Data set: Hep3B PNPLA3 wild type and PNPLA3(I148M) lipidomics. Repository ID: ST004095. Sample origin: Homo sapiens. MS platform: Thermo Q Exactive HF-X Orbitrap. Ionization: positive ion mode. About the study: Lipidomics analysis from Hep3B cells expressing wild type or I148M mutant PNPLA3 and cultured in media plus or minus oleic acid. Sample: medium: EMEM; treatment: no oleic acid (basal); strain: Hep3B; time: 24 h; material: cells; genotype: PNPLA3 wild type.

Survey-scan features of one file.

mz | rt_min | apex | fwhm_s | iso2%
287.2730 | 22.40 | 1.1e6 | 5 | -
259.2418 | 22.40 | 8.8e5 | 5 | -
233.2263 | 22.40 | 8.5e5 | 5 | -
229.1949 | 22.40 | 8.3e5 | 5 | -
219.6497 | 22.40 | 7.7e5 | 5 | -
219.2105 | 22.40 | 6.8e5 | 4 | -
737.6962 | 22.40 | 6.4e5 | 5 | -
219.7612 | 22.40 | 6.1e5 | 4 | -
1345.2002 | 22.40 | 6.0e5 | 5 | -
201.1636 | 22.40 | 6.0e5 | 6 | -
579.5349 | 22.40 | 5.1e5 | 4 | -
203.1794 | 22.40 | 5.1e5 | 5 | -
219.5382 | 22.40 | 5.0e5 | 4 | -
1642.5481 | 22.41 | 1.0e6 | 6 | -
1021.9654 | 22.41 | 8.5e5 | 5 | -
247.2418 | 22.41 | 6.9e5 | 5 | -
217.1949 | 22.41 | 6.1e5 | 4 | -
273.2574 | 22.41 | 6.0e5 | 5 | -
1379.2920 | 22.41 | 5.4e5 | 4 | -
727.6721 | 22.41 | 4.7e5 | 16 | -
285.2422 | 22.43 | 7.3e5 | 22 | -
1012.9258 | 22.44 | 2.5e6 | 5 | -
603.5341 | 22.44 | 6.0e5 | 6 | -
689.6438 | 22.46 | 2.6e6 | 10 | 16
639.5821 | 22.46 | 6.9e5 | 187 | -
1933.8048 | 22.46 | 6.3e5 | 9 | 94
214.4192 | 22.46 | 5.8e5 | 14 | -
1018.9359 | 22.47 | 6.3e6 | 5 | 29
577.5182 | 22.47 | 2.6e6 | 5 | -
983.8304 | 22.47 | 1.8e6 | 4 | 48
1907.7888 | 22.47 | 1.7e6 | 4 | 96
954.2271 | 22.47 | 8.2e5 | 5 | -
971.7140 | 22.47 | 8.0e5 | 4 | -
972.7298 | 22.47 | 6.1e5 | 5 | -
955.2185 | 22.47 | 5.9e5 | 9 | -
1005.9562 | 22.49 | 1.1e6 | 9 | -
546.2849 | 22.49 | 7.7e5 | 188 | -
1028.9619 | 22.50 | 1.8e6 | 5 | -
800.7262 | 22.50 | 1.5e6 | 5 | -
1881.7718 | 22.50 | 1.2e6 | 4 | 93
907.8892 | 22.50 | 7.3e5 | 4 | -
906.8850 | 22.50 | 7.1e5 | 7 | -
663.6281 | 22.52 | 4.3e6 | 7 | -
551.5031 | 22.52 | 2.0e6 | 6 | -
1629.5408 | 22.52 | 5.6e5 | 4 | -
992.9203 | 22.53 | 4.4e6 | 6 | 25
957.8245 | 22.53 | 2.9e6 | 5 | 26
717.6118 | 22.53 | 1.0e6 | 155 | -
1855.7569 | 22.53 | 9.7e5 | 4 | -
204.0979 | 22.53 | 6.7e5 | 193 | -
1000.9025 | 22.53 | 6.1e5 | 153 | -
945.3322 | 22.53 | 5.5e5 | 4 | -
928.5699 | 22.53 | 5.1e5 | 5 | -
826.7419 | 22.55 | 6.1e5 | 4 | -
996.9321 | 22.58 | 9.0e5 | 5 | -
880.8697 | 22.58 | 5.2e5 | 5 | -
1283.0684 | 22.61 | 4.7e5 | 5 | 36
946.9157 | 22.62 | 6.1e5 | 10 | -
998.8926 | 22.62 | 6.0e5 | 5 | -
1007.8998 | 22.64 | 4.8e5 | 12 | -
750.7122 | 22.67 | 1.2e6 | 5 | -
981.8837 | 22.68 | 1.8e6 | 6 | -
1032.9526 | 22.68 | 7.4e5 | 7 | 26
997.8564 | 22.68 | 5.4e5 | 6 | -
1042.9747 | 22.70 | 2.5e6 | 7 | 36
1263.1864 | 22.70 | 9.6e5 | 6 | 44
947.9151 | 22.70 | 6.6e5 | 19 | -
920.9004 | 22.73 | 4.6e6 | 6 | 23
647.6337 | 22.73 | 9.4e5 | 7 | -
925.8554 | 22.73 | 5.5e5 | 5 | -
955.8663 | 22.75 | 1.0e6 | 6 | 28
1006.9362 | 22.75 | 5.0e5 | 5 | 44
1212.9896 | 22.76 | 1.1e6 | 6 | 36
400.3207 | 22.76 | 4.7e5 | 185 | -
724.6964 | 22.78 | 4.6e6 | 5 | -
1436.3102 | 22.78 | 9.4e5 | 5 | 71
894.8845 | 22.79 | 3.0e6 | 6 | 23
621.6191 | 22.79 | 1.3e6 | 6 | 13
1066.9733 | 22.79 | 9.3e5 | 6 | 41
776.7280 | 22.81 | 9.0e5 | 7 | -
1457.3749 | 22.81 | 7.0e5 | 6 | 78
750.7119 | 22.82 | 1.0e6 | 6 | 27
1021.9123 | 22.87 | 1.7e6 | 6 | 31
1072.9832 | 22.87 | 7.5e5 | 6 | -
1037.8882 | 22.87 | 5.4e5 | 6 | -
1040.9587 | 22.87 | 4.9e5 | 6 | -
802.7418 | 22.89 | 5.9e5 | 7 | -
1046.9678 | 22.92 | 3.1e6 | 6 | 32
1011.8690 | 22.92 | 2.3e6 | 6 | 25
271.1514 | 22.92 | 1.8e6 | 160 | -
577.5183 | 22.92 | 8.9e5 | 6 | -
717.6724 | 22.92 | 7.9e5 | 8 | -
760.6894 | 22.92 | 7.8e5 | 46 | -
637.6237 | 22.92 | 7.0e5 | 189 | -
1032.9850 | 22.93 | 9.2e5 | 7 | 26
760.6751 | 22.93 | 6.4e5 | 18 | -
1672.5906 | 22.95 | 4.9e5 | 4 | -
1379.3273 | 22.96 | 2.4e6 | 5 | 55
1030.9739 | 22.96 | 8.3e5 | 16 | -
663.6394 | 22.96 | 7.8e5 | 145 | -
